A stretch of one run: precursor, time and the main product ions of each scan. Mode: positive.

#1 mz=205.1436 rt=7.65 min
m/z (Th)|I(rel)
88.930|8
108.965|8
129.060|31
131.011|9
132.950|29
136.979|20
144.984|9
146.929|23
148.958|22
150.921|33
161.110|48
164.993|36
170.986|15
174.936|24
176.937|64
178.956|53
189.035|100
192.020|13

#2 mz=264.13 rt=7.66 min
m/z (Th)|I(rel)
150.136|3
162.910|3
178.944|4
191.964|4
202.993|6
204.014|28
206.786|3
207.984|5
217.965|18
219.027|14
221.966|23
227.982|4
228.955|4
231.952|6
236.144|12
245.958|100
246.931|77

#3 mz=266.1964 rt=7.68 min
m/z (Th)|I(rel)
141.107|3
192.984|17
208.019|3
221.996|9
226.020|4
232.120|4
232.967|11
236.089|6
236.982|4
239.154|8
240.072|4
249.999|41
250.956|100

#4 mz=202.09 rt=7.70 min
m/z (Th)|I(rel)
112.017|4
124.038|4
142.108|4
145.927|74
155.913|100
157.827|6
158.946|6
160.068|7
174.066|27
183.957|35
185.017|9

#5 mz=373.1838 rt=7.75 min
m/z (Th)|I(rel)
146.906|24
234.998|13
236.954|19
239.010|15
251.079|12
253.008|12
254.991|10
277.015|9
279.025|13
280.986|18
295.067|14
297.077|11
303.106|11
321.056|35
328.969|9
339.031|18
357.021|100
358.037|13

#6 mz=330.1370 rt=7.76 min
m/z (Th)|I(rel)
144.945|10
146.938|52
158.993|9
160.935|18
185.058|7
234.966|14
237.047|8
249.192|8
251.071|12
252.972|17
267.091|11
273.155|16
277.156|22
283.118|9
285.077|22
295.051|38
299.072|14
313.065|100

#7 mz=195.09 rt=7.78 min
m/z (Th)|I(rel)
88.896|9
106.955|4
124.001|7
124.987|24
132.927|16
134.892|4
137.892|100
139.016|14
148.159|8
149.047|24
151.112|6
151.937|13
152.910|52
163.135|6
167.041|48
167.985|5
177.027|75
180.000|13

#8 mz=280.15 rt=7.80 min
m/z (Th)|I(rel)
123.008|8
181.061|6
181.964|7
194.104|7
202.037|8
212.039|9
215.932|69
219.898|26
222.128|6
234.076|24
238.014|8
244.240|7
244.942|6
248.044|93
252.056|14
262.035|100
263.011|51
264.957|6

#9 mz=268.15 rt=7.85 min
m/z (Th)|I(rel)
101.951|8
141.041|5
192.976|5
193.948|16
222.009|10
224.115|4
224.980|4
226.027|5
232.003|9
232.994|14
236.069|9
236.946|6
240.044|8
250.003|100
250.925|91

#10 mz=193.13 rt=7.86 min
m/z (Th)|I(rel)
92.942|5
108.959|4
117.014|3
118.955|11
121.071|5
132.959|16
136.956|46
147.007|11
149.069|10
150.993|26
160.956|6
161.972|4
165.086|28
174.924|100
175.798|7

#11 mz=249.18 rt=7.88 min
m/z (Th)|I(rel)
161.077|7
172.951|5
174.926|6
177.081|5
185.122|6
187.228|3
189.008|13
192.994|13
203.040|19
204.084|3
206.971|11
213.062|4
216.996|7
220.924|14
231.006|100
232.094|10
234.011|6

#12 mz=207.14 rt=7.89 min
m/z (Th)|I(rel)
128.978|34
132.956|21
136.841|16
140.955|14
143.164|10
145.141|18
147.012|45
148.977|18
151.092|47
161.037|48
163.092|32
165.004|37
171.161|12
174.865|53
179.073|32
188.987|100
190.228|12
192.007|16

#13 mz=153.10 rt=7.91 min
m/z (Th)|I(rel)
70.958|7
82.987|6
83.923|23
92.983|18
95.074|11
107.083|19
108.872|38
111.014|38
120.979|37
124.892|20
134.881|100
135.855|37

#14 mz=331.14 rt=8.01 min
m/z (Th)|I(rel)
200.984|6
231.081|5
243.030|7
252.241|5
253.081|5
255.024|5
267.012|5
271.108|10
272.342|6
273.097|18
277.051|5
285.030|24
287.151|15
288.112|9
294.951|19
299.105|16
302.902|12
313.048|100

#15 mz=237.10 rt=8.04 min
m/z (Th)|I(rel)
192.083|5
193.952|100
209.010|5
218.922|11
219.979|16

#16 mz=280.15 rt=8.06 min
m/z (Th)|I(rel)
194.094|4
194.996|4
206.161|6
210.143|4
211.815|5
215.983|100
219.897|14
221.048|3
221.989|4
233.938|16
235.906|8
238.021|5
245.012|34
247.947|26
251.953|14
261.948|79
262.959|41
264.852|8

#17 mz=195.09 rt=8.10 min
m/z (Th)|I(rel)
92.984|3
106.967|6
124.954|7
132.853|4
135.054|7
136.069|4
137.142|3
137.921|100
138.979|7
149.053|22
151.080|11
151.970|4
152.921|57
158.853|4
162.969|8
167.031|22
177.054|62
180.044|5

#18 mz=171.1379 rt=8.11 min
m/z (Th)|I(rel)
72.011|6
90.013|13
114.028|4
115.093|8
116.006|6
125.975|14
127.938|21
128.910|4
142.978|6
144.032|11
153.972|100
154.891|69
156.871|5
157.867|4

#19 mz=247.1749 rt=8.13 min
m/z (Th)|I(rel)
190.972|4
192.047|10
192.940|100
202.905|9
207.042|12
220.971|5
230.990|35

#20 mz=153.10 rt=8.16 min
m/z (Th)|I(rel)
56.930|6
68.908|5
81.002|4
84.028|15
95.028|26
97.040|9
106.939|21
109.054|14
109.945|3
111.049|15
121.022|16
123.029|5
124.955|28
135.002|100
136.058|23

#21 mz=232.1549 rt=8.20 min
m/z (Th)|I(rel)
135.838|5
146.083|10
148.000|21
159.970|12
174.036|15
175.006|17
176.024|7
178.042|10
187.919|26
190.198|6
192.035|22
198.148|9
199.007|7
202.067|11
206.072|17
216.005|100
217.023|41
219.073|6

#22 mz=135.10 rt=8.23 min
m/z (Th)|I(rel)
59.037|8
64.917|5
106.925|100
116.986|29
118.974|13

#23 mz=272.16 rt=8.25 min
m/z (Th)|I(rel)
132.928|13
144.991|6
147.085|4
159.027|4
166.006|10
185.083|7
186.071|10
199.050|10
201.017|100
201.923|3
225.999|8
227.028|60
227.974|4
229.803|3
240.060|6
243.978|4
254.005|26
255.140|7

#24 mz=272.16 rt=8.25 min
m/z (Th)|I(rel)
55.071|15
76.071|13
133.065|32
147.116|22
168.950|15
199.112|41
201.128|100
227.142|37
250.940|16

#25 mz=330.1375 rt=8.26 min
m/z (Th)|I(rel)
213.103|6
243.034|9
257.132|16
260.942|8
267.103|17
271.136|19
273.154|15
285.124|39
286.161|12
287.183|17
289.156|7
295.036|32
299.110|19
302.026|7
302.821|8
303.336|11
312.970|100
313.872|11

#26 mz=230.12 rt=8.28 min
m/z (Th)|I(rel)
150.965|5
152.021|5
174.009|11
186.919|4
188.008|6
202.047|12
212.000|11
212.940|100

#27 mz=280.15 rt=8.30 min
m/z (Th)|I(rel)
120.889|14
142.917|13
143.842|5
145.043|12
147.021|10
208.060|4
210.070|5
211.065|4
212.128|4
220.028|7
222.011|6
234.146|19
238.028|7
245.000|4
248.024|18
251.968|18
262.063|100
263.000|7

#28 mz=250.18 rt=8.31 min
m/z (Th)|I(rel)
119.974|5
155.932|7
166.161|6
171.892|7
176.019|12
178.092|5
185.899|10
189.966|11
193.059|8
193.974|23
203.054|84
203.963|23
208.006|14
217.895|10
220.096|7
221.969|14
231.958|100
235.229|5

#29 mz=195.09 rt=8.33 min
m/z (Th)|I(rel)
110.968|4
120.991|3
134.901|15
137.919|100
139.008|15
149.017|13
150.001|12
150.905|4
152.855|22
158.957|3
162.974|13
165.039|8
165.964|5
166.995|26
177.035|60
178.097|7
179.956|13

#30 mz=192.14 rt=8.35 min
m/z (Th)|I(rel)
118.930|100
156.023|13
163.856|4
173.988|82
174.947|5

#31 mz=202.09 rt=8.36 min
m/z (Th)|I(rel)
106.889|6
122.114|5
124.038|12
131.927|5
139.070|3
139.972|19
142.061|12
145.909|35
156.038|11
157.007|20
158.051|34
160.058|19
173.980|27
183.962|100
184.975|21
187.172|4

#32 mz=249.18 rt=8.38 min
m/z (Th)|I(rel)
119.038|6
133.037|4
160.959|7
173.092|6
175.049|10
181.878|4
185.134|9
188.958|12
191.048|8
192.038|7
192.939|62
203.011|43
205.022|7
207.118|13
213.022|15
221.008|24
230.935|100
232.046|5

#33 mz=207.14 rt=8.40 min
m/z (Th)|I(rel)
88.889|10
129.023|9
131.017|13
132.916|27
136.968|12
145.137|17
146.979|40
148.851|13
150.928|37
158.961|9
161.136|18
163.029|15
165.012|29
171.047|9
175.045|32
178.941|72
188.942|100
191.979|11

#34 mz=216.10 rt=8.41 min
m/z (Th)|I(rel)
122.832|4
159.978|21
173.003|4
173.967|100
188.028|7
198.078|14
201.045|6

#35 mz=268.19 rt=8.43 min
m/z (Th)|I(rel)
106.936|14
196.082|6
208.190|4
222.038|15
223.025|4
224.082|4
224.987|4
226.020|15
232.021|5
232.982|18
236.005|19
236.859|10
238.118|4
239.134|5
240.075|8
249.987|100
250.993|39
253.139|5

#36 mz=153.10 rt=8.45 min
m/z (Th)|I(rel)
78.915|5
80.982|10
82.947|5
84.004|9
92.915|12
95.004|58
96.924|9
107.038|20
109.088|34
111.030|29
120.950|10
124.960|35
134.920|100
135.888|66

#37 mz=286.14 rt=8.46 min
m/z (Th)|I(rel)
146.099|8
156.049|16
158.022|59
173.949|19
186.113|32
201.034|10
222.010|58
224.019|17
226.003|33
227.105|8
239.909|18
244.107|11
249.888|13
251.081|10
254.202|8
258.088|19
267.987|100
268.995|13

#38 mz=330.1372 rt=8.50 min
m/z (Th)|I(rel)
231.127|12
252.955|6
258.965|8
267.004|8
269.010|5
270.972|18
284.987|21
285.727|6
286.231|13
287.002|15
288.094|7
295.243|20
296.120|8
299.052|20
302.068|5
303.083|27
312.979|100
314.039|48

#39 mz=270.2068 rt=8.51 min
m/z (Th)|I(rel)
132.917|15
144.976|5
158.976|5
166.045|13
185.049|5
186.111|15
193.119|5
199.041|16
201.001|100
215.910|5
226.045|7
227.091|47
228.958|4
230.132|10
240.127|7
244.067|15
253.959|37
254.938|16

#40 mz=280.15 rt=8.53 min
m/z (Th)|I(rel)
116.884|50
117.911|30
133.891|8
134.894|30
135.978|23
145.941|17
188.964|12
189.964|39
207.969|11
220.068|16
221.911|31
233.983|55
234.984|10
244.953|14
248.014|15
252.046|13
261.960|100
262.917|16

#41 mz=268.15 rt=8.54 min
m/z (Th)|I(rel)
106.866|18
167.806|6
203.911|4
208.923|5
212.092|6
222.143|10
223.070|7
226.064|15
231.973|6
233.064|29
236.057|6
236.989|9
238.229|5
239.261|4
239.958|11
249.977|100
250.995|74
252.979|4

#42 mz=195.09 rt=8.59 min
m/z (Th)|I(rel)
88.939|15
106.994|3
121.095|12
133.078|14
135.074|13
138.017|100
149.013|17
151.158|4
153.016|5
163.033|11
166.977|30
176.923|65
178.809|4
180.012|8

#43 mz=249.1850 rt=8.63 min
m/z (Th)|I(rel)
108.960|12
110.922|7
120.944|11
122.943|7
132.912|14
136.963|6
147.000|13
150.994|14
165.008|19
173.063|8
174.994|9
189.037|25
191.014|19
203.017|19
205.040|31
207.064|20
213.048|9
231.012|100

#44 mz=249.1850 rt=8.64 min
m/z (Th)|I(rel)
85.064|13
99.080|15
107.085|21
119.085|11
121.101|44
123.080|18
123.117|15
133.101|17
137.096|12
147.117|20
149.132|10
151.112|30
161.096|8
165.127|100
189.163|12
191.143|10
205.158|7
249.184|8

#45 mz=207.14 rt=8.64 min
m/z (Th)|I(rel)
88.934|4
105.107|8
107.111|6
120.936|4
124.984|6
128.988|10
130.956|5
132.985|20
144.941|5
147.010|16
150.994|22
161.070|20
162.932|5
164.993|12
175.011|8
178.973|18
189.050|100
197.126|4

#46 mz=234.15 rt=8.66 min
m/z (Th)|I(rel)
107.050|11
127.894|8
135.942|11
147.899|11
160.087|16
162.096|10
173.061|10
173.972|22
174.919|11
175.911|12
177.967|18
188.045|34
192.126|9
202.013|18
205.952|42
215.987|100
216.951|37
219.098|8

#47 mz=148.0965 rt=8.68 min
m/z (Th)|I(rel)
67.882|5
104.922|51
107.049|5
108.868|5
117.036|10
118.064|18
121.966|7
131.905|100
133.001|69

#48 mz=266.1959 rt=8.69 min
m/z (Th)|I(rel)
162.012|4
195.981|4
204.047|5
209.951|4
221.929|9
223.992|9
226.062|18
232.131|7
233.022|24
236.064|16
236.957|8
239.988|5
250.000|58
250.910|100
252.931|3

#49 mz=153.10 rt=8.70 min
m/z (Th)|I(rel)
68.992|8
83.935|28
93.081|24
94.952|15
97.120|8
106.869|18
109.044|6
111.029|8
125.021|29
134.965|100
135.878|15

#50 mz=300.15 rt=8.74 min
m/z (Th)|I(rel)
141.961|6
147.928|6
173.045|14
185.971|17
194.044|6
215.044|32
227.006|7
239.076|7
241.090|6
242.076|29
254.064|29
255.018|6
256.231|10
268.077|7
272.201|12
282.041|100
283.018|10
285.098|8

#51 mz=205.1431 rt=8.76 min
m/z (Th)|I(rel)
88.917|9
104.967|6
107.112|9
119.062|8
129.073|12
131.056|9
133.000|19
136.945|16
145.022|11
146.980|17
151.015|21
161.058|31
164.986|31
174.976|6
179.023|19
188.956|100
189.999|11
191.970|15

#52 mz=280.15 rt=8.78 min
m/z (Th)|I(rel)
114.894|8
116.925|70
117.925|46
134.974|36
135.858|36
146.010|12
188.985|22
189.916|58
196.108|12
207.944|15
218.117|8
220.058|11
234.082|22
236.245|8
247.978|30
251.990|15
261.995|100
263.162|24

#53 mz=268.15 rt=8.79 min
m/z (Th)|I(rel)
106.944|4
193.042|4
196.050|4
204.079|3
208.043|8
209.103|6
210.073|5
212.042|4
222.012|11
222.972|3
224.201|4
226.083|22
231.989|5
232.998|34
236.028|23
240.276|5
250.066|69
250.927|100

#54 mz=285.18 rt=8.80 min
m/z (Th)|I(rel)
124.937|7
128.984|14
156.988|7
160.945|10
185.032|7
186.915|16
197.012|6
210.896|8
222.903|32
225.046|12
229.194|6
239.049|26
240.968|6
243.098|11
249.003|16
253.130|6
257.091|29
267.015|100

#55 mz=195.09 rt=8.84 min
m/z (Th)|I(rel)
95.019|5
110.998|6
121.044|5
125.074|7
132.926|7
136.963|4
137.977|100
138.855|8
143.115|5
149.093|21
152.938|8
163.024|11
165.000|5
167.097|32
177.025|57
179.911|10

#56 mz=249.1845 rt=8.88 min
m/z (Th)|I(rel)
109.012|8
111.035|5
121.072|8
132.916|10
136.899|8
146.952|16
151.095|10
165.009|16
173.099|8
175.027|24
185.077|9
189.051|29
191.060|15
202.978|30
205.036|33
207.040|19
213.140|6
231.030|100

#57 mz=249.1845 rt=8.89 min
m/z (Th)|I(rel)
85.064|12
99.080|19
105.069|11
107.085|22
119.085|15
121.101|46
123.080|18
123.116|18
133.100|27
135.080|10
137.095|16
147.116|23
151.111|27
161.096|19
165.127|100
175.112|18
189.128|11
189.163|22

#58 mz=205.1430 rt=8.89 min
m/z (Th)|I(rel)
71.930|20
129.072|22
130.898|29
133.021|55
137.073|13
145.020|21
147.004|19
148.998|22
151.040|54
160.987|43
162.925|19
165.118|49
170.973|16
175.043|10
178.956|26
189.006|100
190.083|10
192.023|15

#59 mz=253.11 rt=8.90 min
m/z (Th)|I(rel)
131.015|5
138.983|7
160.949|3
170.959|8
179.007|5
188.969|6
193.086|5
195.071|4
196.940|14
206.958|20
209.066|38
210.022|4
211.087|6
217.108|10
221.048|4
225.189|7
234.954|100
235.970|8

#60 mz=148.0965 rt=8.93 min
m/z (Th)|I(rel)
76.953|4
78.974|4
103.050|5
105.039|45
107.025|39
108.038|4
116.960|9
118.116|12
120.131|5
122.080|12
131.958|42
132.946|100

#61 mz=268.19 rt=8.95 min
m/z (Th)|I(rel)
141.043|4
191.023|4
204.988|3
208.022|8
211.970|5
215.155|3
222.088|12
222.979|6
225.951|18
231.972|8
233.149|28
236.093|14
237.030|4
239.982|10
240.892|3
250.033|80
250.933|100

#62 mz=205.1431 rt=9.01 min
m/z (Th)|I(rel)
71.986|25
89.007|12
116.938|11
123.089|9
129.077|8
130.930|10
132.073|9
133.020|44
144.966|9
146.846|31
149.021|12
151.005|25
160.991|44
164.967|34
171.006|13
174.898|16
178.962|37
188.926|100

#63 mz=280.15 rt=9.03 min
m/z (Th)|I(rel)
115.019|4
115.967|6
116.916|51
118.034|41
134.853|19
135.998|11
189.004|15
189.938|47
191.839|18
207.100|5
207.848|13
221.029|4
234.019|16
236.997|5
238.012|30
248.026|6
261.927|100
263.033|16

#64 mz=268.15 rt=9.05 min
m/z (Th)|I(rel)
162.045|5
204.071|5
204.909|30
209.106|5
209.895|5
222.002|11
222.991|6
224.004|5
226.047|26
232.038|10
233.011|33
235.977|12
236.942|5
239.977|7
240.910|6
250.040|88
250.913|100
252.975|4

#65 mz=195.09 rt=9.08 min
m/z (Th)|I(rel)
88.966|7
110.005|4
111.079|5
124.967|4
133.035|8
135.088|18
135.871|4
137.938|100
138.855|5
149.007|9
151.088|6
153.010|13
163.090|5
164.976|7
165.920|9
167.023|19
176.954|34
179.973|9

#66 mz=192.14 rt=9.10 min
m/z (Th)|I(rel)
115.986|6
118.859|57
149.923|11
155.981|16
159.952|5
164.079|4
174.026|100
174.895|5

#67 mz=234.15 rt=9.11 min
m/z (Th)|I(rel)
111.982|10
145.929|17
147.175|10
147.937|34
160.046|22
163.038|7
173.982|24
175.021|18
175.904|7
178.038|18
188.082|31
189.055|9
192.020|29
201.917|8
206.238|15
215.992|100
216.902|42
218.988|12

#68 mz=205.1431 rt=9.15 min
m/z (Th)|I(rel)
89.016|13
122.937|12
129.029|10
130.930|13
133.019|48
136.860|16
143.070|8
146.959|28
149.055|9
150.936|23
161.057|27
163.965|9
164.912|28
171.163|19
178.053|8
179.087|35
189.033|100
192.042|13

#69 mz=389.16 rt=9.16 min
m/z (Th)|I(rel)
186.924|5
200.920|100
343.014|6
371.017|14

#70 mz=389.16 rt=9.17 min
m/z (Th)|I(rel)
59.058|2
72.057|2
103.931|2
107.097|3
114.076|2
164.842|2
201.046|37
285.301|2
389.162|100

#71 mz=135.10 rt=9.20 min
m/z (Th)|I(rel)
88.895|11
89.953|21
106.949|100
117.083|4

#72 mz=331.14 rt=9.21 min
m/z (Th)|I(rel)
175.012|5
203.015|4
217.107|8
257.198|5
259.105|7
267.025|12
271.118|6
273.145|9
274.930|7
285.117|21
287.144|8
288.958|8
295.195|20
296.031|4
299.047|100
303.047|18
313.055|84
314.005|8

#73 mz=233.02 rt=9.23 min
m/z (Th)|I(rel)
71.952|19
110.894|64
128.881|6
133.027|8
145.033|9
159.037|7
169.009|12
171.111|9
172.964|46
177.015|11
186.993|49
189.042|7
191.073|35
196.913|13
205.031|42
214.906|100
216.060|6
218.116|9

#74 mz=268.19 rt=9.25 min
m/z (Th)|I(rel)
150.993|4
204.943|100
207.915|3
222.044|5
223.969|8
225.979|8
232.035|6
232.953|34
235.900|4
250.049|45
250.951|67

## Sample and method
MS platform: LTQ Orbitrap XL
Preparation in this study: LC-HRMS/MS on LTQ Orbitrap XL, positive electrospray ionization mode.
Study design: Non-target screening of polar organic contaminants in Swiss wastewater effluent using high resolution MS/MS.
Method: positive mode, LTQ Orbitrap XL
Material: wastewater effluent
Title: Characterising Swiss Wastewater with HR-MS/MS 2014
